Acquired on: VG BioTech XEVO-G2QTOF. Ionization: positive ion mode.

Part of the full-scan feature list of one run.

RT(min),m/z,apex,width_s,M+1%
10.24,182.964,2.1e2,3,-
10.24,171.150,1.4e2,3,-
10.24,142.124,3.4e2,7,-
10.24,140.999,1.6e2,3,-
10.25,281.245,1.8e2,4,-
10.25,153.130,1.5e2,4,-
10.27,141.983,2.6e2,4,-
10.28,297.241,1.9e2,3,-
10.28,184.133,2.1e2,3,-
10.28,99.511,1.6e2,4,-
10.28,148.061,2.0e2,2,-
10.29,195.994,1.6e2,6,-
10.29,109.521,1.7e2,1,-
10.29,176.091,1.4e2,2,-
10.30,279.162,1.4e2,1,-
10.30,101.069,1.3e2,2,-
10.30,449.104,1.2e2,3,-
10.30,188.960,2.5e2,4,-
10.30,268.082,1.4e2,4,-
10.30,351.284,1.3e2,6,-
10.31,131.530,2.1e2,2,-
10.31,195.991,1.5e2,1,-
10.31,182.961,2.3e2,2,-
10.31,85.077,2.0e2,2,-
10.31,156.994,1.8e2,7,-
10.31,255.229,1.7e2,2,-
10.32,186.978,3.5e2,2,-
10.32,156.990,1.6e2,4,-
10.32,147.933,1.4e2,2,-
10.32,141.979,1.3e2,2,-
10.32,223.989,3.7e2,2,-
10.33,160.095,1.8e2,4,-
10.33,284.906,1.3e2,2,-
10.33,158.961,1.5e2,3,-
10.33,355.110,1.4e2,3,-
10.33,101.068,1.4e2,2,-
10.34,91.502,2.6e2,2,-
10.34,351.289,2.4e2,2,-
10.35,132.532,1.8e2,1,-
10.35,148.062,1.7e2,4,-
10.35,284.912,1.9e2,2,-
10.36,188.956,2.5e2,4,-
10.36,186.983,4.0e2,1,-
10.36,140.995,2.3e2,12,-
10.36,355.102,1.9e2,2,-
10.36,449.105,1.3e2,2,-
10.37,353.083,1.3e2,2,-
10.37,130.050,3.2e2,3,-
10.37,90.503,3.2e2,3,-
10.37,174.959,1.3e2,2,-
10.38,351.294,1.9e2,3,-
10.38,147.081,1.5e2,2,-
10.38,132.530,1.4e2,6,-
10.38,176.092,1.4e2,3,-
10.38,101.067,1.3e2,2,-
10.38,284.255,1.2e2,4,-
10.38,121.062,1.5e2,2,-
10.38,255.239,1.3e2,6,-
10.39,91.504,2.6e2,6,-
10.39,176.097,2.2e2,2,-
10.39,186.987,1.7e2,2,-
10.40,186.978,3.9e2,1,-
10.40,147.930,2.0e2,7,-
10.40,106.085,1.8e2,2,-
10.40,241.217,1.6e2,2,-
10.40,176.088,1.4e2,4,-
10.41,130.052,3.0e2,3,-
10.41,101.071,2.6e2,1,-
10.41,148.059,2.1e2,9,-
10.41,94.045,1.9e2,5,-
10.41,297.243,1.4e2,3,-
10.42,163.043,3.9e2,3,-
10.42,149.930,2.1e2,2,-
10.42,160.096,1.6e2,3,-
10.42,110.019,2.3e2,2,-
10.42,281.244,1.7e2,2,-
10.42,106.086,1.6e2,5,-
10.45,190.960,1.6e2,6,-
10.45,109.522,1.3e2,7,-
10.45,113.017,4.5e2,5,-
10.45,281.250,2.4e2,4,-
10.45,182.957,1.8e2,4,-
10.45,351.273,1.6e2,3,-
10.46,301.214,4.3e2,2,-
10.46,283.254,3.7e2,1,-
10.46,186.981,3.6e2,5,-
10.46,156.988,2.2e2,4,-
10.46,313.282,1.7e2,1,-
10.46,112.514,2.1e2,2,-
10.46,171.146,1.5e2,5,-
10.46,267.262,1.5e2,3,-
10.47,223.992,3.6e2,4,-
10.47,284.909,2.2e2,3,-
10.47,147.077,2.0e2,4,-
10.47,267.272,1.6e2,4,-
10.47,190.954,1.5e2,4,-
10.47,114.019,1.9e2,2,-
10.48,130.050,3.7e2,7,-
10.48,149.928,1.3e2,2,-
10.49,195.993,1.3e2,2,-
10.49,131.534,3.5e2,2,-
10.49,301.206,1.5e2,2,-
10.49,101.069,1.4e2,2,-
10.49,160.984,1.4e2,7,-
10.49,149.022,1.5e2,3,-
10.49,178.987,1.3e2,1,-
10.50,153.128,1.5e2,2,-
10.50,355.106,1.4e2,2,-
10.50,91.502,3.2e2,5,-
10.50,149.025,1.5e2,2,-
10.51,140.993,1.8e2,1,-
10.51,158.963,1.5e2,1,-
10.51,156.987,2.6e2,2,-
10.51,149.933,2.2e2,1,-
10.51,182.962,2.7e2,3,-
10.51,102.127,1.5e2,3,-
10.52,351.289,4.5e2,6,-
10.52,355.099,2.7e2,3,-
10.52,188.958,1.8e2,6,-
10.53,101.068,2.4e2,2,-
10.53,284.914,2.3e2,4,-
10.53,132.533,1.4e2,5,-
10.53,283.254,2.6e2,2,-
10.54,223.985,4.0e2,4,-
10.54,140.996,1.8e2,7,-
10.54,281.249,1.5e2,3,-
10.54,354.413,1.5e2,2,-
10.55,139.982,2.8e2,5,-
10.55,106.088,2.7e2,1,-
10.55,147.934,1.8e2,2,-
10.55,295.224,1.4e2,1,-
10.55,173.136,2.1e2,2,-
10.55,109.521,1.3e2,1,-
10.55,153.130,1.2e2,2,-
10.55,224.996,1.2e2,2,-
10.56,141.981,2.4e2,2,-
10.56,313.273,1.7e2,2,-
10.56,132.531,1.4e2,3,-
10.57,114.019,1.6e2,3,-
10.57,149.929,1.5e2,2,-
10.57,178.990,1.3e2,4,-
10.57,297.240,1.2e2,2,-
10.57,255.231,2.7e2,2,-
10.57,156.990,1.7e2,2,-
10.58,223.987,4.6e2,5,-
10.58,163.036,3.0e2,4,-
10.58,91.502,1.9e2,4,-
10.58,130.053,1.3e2,1,-
10.58,199.168,1.2e2,5,-
10.58,131.534,3.0e2,6,-
10.58,449.096,1.5e2,1,-
10.59,163.031,1.6e2,5,-
10.59,92.502,1.2e2,3,-
10.59,184.991,4.6e2,2,-
10.62,190.959,2.7e2,2,-
10.62,255.236,1.4e2,3,-
10.62,176.091,1.3e2,4,-
10.63,223.986,4.5e2,2,-
10.63,171.149,1.6e2,7,-
10.63,188.964,1.5e2,3,-
10.63,149.021,1.3e2,4,-
10.64,91.505,2.4e2,6,-
10.64,351.304,2.0e2,2,-
10.64,463.283,1.4e2,3,-
10.65,142.990,1.2e2,2,-
10.66,130.048,2.0e2,2,-
10.66,284.261,1.8e2,4,-
10.66,267.272,3.4e2,3,-
10.66,195.991,1.2e2,2,-
10.66,186.981,4.3e2,7,-
10.66,142.122,3.7e2,7,-
10.66,156.993,1.5e2,2,-
10.67,85.079,1.7e2,3,-
10.67,99.512,1.5e2,1,-
10.67,284.911,2.4e2,2,-
10.68,158.961,1.8e2,1,-
10.69,139.984,2.9e2,2,-
10.69,283.262,4.1e2,3,-
10.69,156.990,2.1e2,1,-
10.69,91.502,2.4e2,7,-
10.69,109.521,1.6e2,2,-
10.71,140.994,4.2e2,4,-
10.71,182.960,2.7e2,5,-
10.71,156.992,1.8e2,1,-
10.71,255.226,1.8e2,2,-
10.71,284.909,3.3e2,6,-
10.71,85.078,2.9e2,1,-
10.71,267.260,2.7e2,2,-
10.71,99.510,1.2e2,3,-
10.72,267.271,2.3e2,3,-
10.72,286.903,1.5e2,4,-
10.72,130.050,1.8e2,3,-
10.72,102.128,1.7e2,2,-
10.73,141.983,3.2e2,5,-
10.73,112.515,3.7e2,1,-
10.73,351.289,3.1e2,2,-
10.73,142.992,1.4e2,1,-
10.73,160.979,1.2e2,3,-
10.74,110.019,3.2e2,1,-
10.74,91.506,2.0e2,3,-
10.74,149.928,1.6e2,4,-
10.74,112.520,4.5e2,2,-
10.74,354.410,2.7e2,2,-
10.74,85.075,2.0e2,6,-
10.75,186.980,4.4e2,7,-
10.75,110.023,1.4e2,3,-
10.76,267.279,2.5e2,2,-
10.76,113.016,4.7e2,3,-
10.76,131.532,3.3e2,8,-
10.76,128.106,1.5e2,8,-
10.76,156.990,2.1e2,4,-
10.76,114.017,1.7e2,3,-
10.77,141.986,2.5e2,4,-
10.77,188.954,2.3e2,3,-
10.77,142.986,1.3e2,3,-
10.77,190.960,2.7e2,4,-
10.80,284.267,2.9e2,4,-
10.80,223.990,2.7e2,3,-
10.80,163.037,1.5e2,4,-
10.80,90.509,3.4e2,1,-
10.81,354.403,1.8e2,4,-
10.81,171.143,1.4e2,3,-
10.82,351.300,2.1e2,3,-
10.82,163.035,2.0e2,11,-
10.82,445.287,1.9e2,2,-
10.82,607.267,2.1e2,2,-
10.82,363.306,1.4e2,2,-
10.83,635.419,1.5e2,2,-
10.83,199.167,1.2e2,4,-
10.84,351.291,2.4e2,2,-
10.84,473.306,1.2e2,2,-
10.85,139.986,2.0e2,5,-
10.85,319.291,1.4e2,3,-
10.85,280.266,2.9e2,3,-
10.85,319.283,2.1e2,4,-
10.85,526.441,1.8e2,4,-
10.85,381.079,1.5e2,3,-
10.85,235.176,1.5e2,3,-
10.86,547.367,3.8e2,2,-
10.87,275.260,2.4e2,6,-
10.87,407.335,1.4e2,3,-
10.87,173.133,1.4e2,5,-
10.87,449.107,1.9e2,3,-
10.87,381.248,1.7e2,2,-
10.87,617.427,1.5e2,3,-
10.88,570.591,4.0e2,3,-
10.88,633.415,3.6e2,2,-
10.88,299.251,2.4e2,6,-
10.88,570.473,2.1e2,4,-
10.88,570.445,2.2e2,4,-
10.88,269.251,2.1e2,4,-
10.88,553.442,1.9e2,3,-
10.88,353.091,1.8e2,4,-
10.88,445.114,1.7e2,3,-
10.88,510.437,1.2e2,5,-
10.89,547.357,4.0e2,2,33
10.89,171.145,3.5e2,2,-
10.89,265.249,2.9e2,7,-
10.89,163.040,2.2e2,5,-
10.89,636.414,1.6e2,6,-
10.89,435.282,1.4e2,2,-
10.90,377.318,4.7e2,10,-
10.90,465.373,3.4e2,3,-
10.90,265.255,2.9e2,10,-
10.90,109.102,2.9e2,4,-
10.90,614.487,2.0e2,8,-
10.90,510.407,1.6e2,5,-
10.90,422.343,1.4e2,5,-
10.91,482.409,3.1e2,11,-
10.91,466.406,2.4e2,7,-
10.91,767.489,2.3e2,10,-
10.91,723.473,2.1e2,14,-
10.91,460.318,2.0e2,6,-
10.91,100.075,2.0e2,23,-
10.91,184.139,1.8e2,7,-
10.91,381.341,1.3e2,6,-
10.92,153.127,4.4e2,8,-
10.92,333.300,3.3e2,8,-
10.92,315.189,3.0e2,6,-
10.92,702.539,2.6e2,8,-
10.92,723.457,2.6e2,6,-
10.92,614.476,2.4e2,6,-
10.92,373.254,2.1e2,4,-
10.92,349.193,1.9e2,9,-
10.92,679.437,1.6e2,10,-
10.92,280.237,1.6e2,7,-
10.95,279.230,4.7e2,14,-
10.95,526.428,4.6e2,9,-
10.95,289.182,4.2e2,7,-
10.95,382.248,4.2e2,8,-
10.95,635.408,4.0e2,11,-
10.95,679.424,3.3e2,7,-
10.95,333.203,2.6e2,7,-
10.95,245.111,2.1e2,8,-
10.95,483.406,2.1e2,6,-
10.95,279.093,1.9e2,6,-
10.95,135.083,1.7e2,8,-
10.95,655.397,1.6e2,5,-
10.95,253.214,1.4e2,9,-
10.95,411.210,1.4e2,6,-
10.96,317.213,4.0e2,4,-
10.96,503.322,3.7e2,8,-
10.96,415.272,2.5e2,8,-
10.96,679.450,2.3e2,8,-
10.96,291.188,2.2e2,7,-
10.96,341.215,1.7e2,12,-
10.96,321.214,1.7e2,7,-
10.96,649.409,1.7e2,7,-
10.96,417.278,1.7e2,5,-
10.96,251.203,1.3e2,7,-
10.96,590.415,1.3e2,8,-
10.98,110.020,4.5e2,9,-
10.98,570.458,4.0e2,11,-
10.98,153.132,3.4e2,7,-
10.98,504.332,3.0e2,6,-
10.98,235.135,2.5e2,20,-
10.98,282.245,2.5e2,6,-
10.98,382.254,2.0e2,5,-
10.98,81.069,1.4e2,7,-
10.99,142.096,3.9e2,6,-
10.99,163.110,3.2e2,9,-
10.99,422.390,2.7e2,5,-
10.99,151.096,2.3e2,18,-
10.99,595.301,2.2e2,7,-
10.99,255.240,2.1e2,10,-
10.99,179.065,2.0e2,4,-
10.99,377.197,2.0e2,11,-
10.99,334.302,1.3e2,10,-
11.00,415.281,4.3e2,5,-
11.00,207.161,2.4e2,7,-
11.00,249.143,1.9e2,9,-
11.00,279.155,1.7e2,8,-
11.00,240.156,1.7e2,7,-
11.01,371.261,2.5e2,10,-
11.01,135.077,1.9e2,7,-
11.01,711.215,1.7e2,5,-
11.01,299.200,1.7e2,6,-
11.01,251.174,1.7e2,9,-
11.01,702.550,1.5e2,7,-
11.03,316.201,3.5e2,12,-
11.03,189.962,2.6e2,8,-
11.03,626.668,2.3e2,6,-
11.03,295.224,2.2e2,8,-
11.03,128.111,2.2e2,8,-
11.03,200.128,2.1e2,15,-
11.03,153.140,1.7e2,16,-
11.03,88.076,1.5e2,15,-
11.03,855.544,1.4e2,8,-
11.03,702.527,1.4e2,7,-
11.03,137.134,1.4e2,8,-
11.03,928.244,1.3e2,7,-
11.04,170.094,2.5e2,9,-
11.04,254.160,2.3e2,7,-
11.04,715.199,1.9e2,6,-
11.04,331.188,1.8e2,11,-
11.04,195.120,1.6e2,10,-
11.08,136.020,2.7e2,14,-
11.08,611.312,2.6e2,7,-
11.08,359.226,1.4e2,11,-
11.08,236.135,1.4e2,8,-
11.08,482.396,1.4e2,12,-
11.08,371.249,1.3e2,7,-
11.09,254.151,2.6e2,14,-
11.11,659.230,3.6e2,4,-
11.11,235.183,2.6e2,16,-
11.11,591.392,2.4e2,5,-
11.12,411.216,1.3e2,7,-
11.12,102.095,1.2e2,9,-
11.13,187.127,3.3e2,17,-
11.13,283.288,2.5e2,4,-
11.13,284.294,1.9e2,4,-
11.13,615.413,1.9e2,8,-
11.13,182.191,1.6e2,9,-
11.16,235.179,3.7e2,9,-
11.16,459.315,2.1e2,5,-
11.16,200.163,2.0e2,13,-
11.17,391.282,4.4e2,11,-
11.17,142.096,3.4e2,9,-
11.17,587.329,1.6e2,8,-
11.17,355.415,1.3e2,8,-
11.18,169.088,1.5e2,14,-
11.18,737.492,1.4e2,6,-
11.21,504.295,3.7e2,7,-
11.21,143.124,2.6e2,7,-
11.21,59.060,1.9e2,9,-
11.21,86.080,1.9e2,15,-
11.21,326.378,1.8e2,10,-
11.21,265.248,1.5e2,5,-
11.21,226.180,1.4e2,8,-
11.21,781.511,1.4e2,13,-
11.21,767.501,1.2e2,8,-
11.22,289.140,3.6e2,11,-
11.22,149.024,3.0e2,8,-
11.22,369.210,1.4e2,8,-
11.23,270.281,3.5e2,4,-
11.23,170.097,2.9e2,17,-
11.23,600.425,2.8e2,7,-
11.23,297.240,2.0e2,11,-
11.23,202.183,1.8e2,8,-
11.23,237.144,1.8e2,5,-
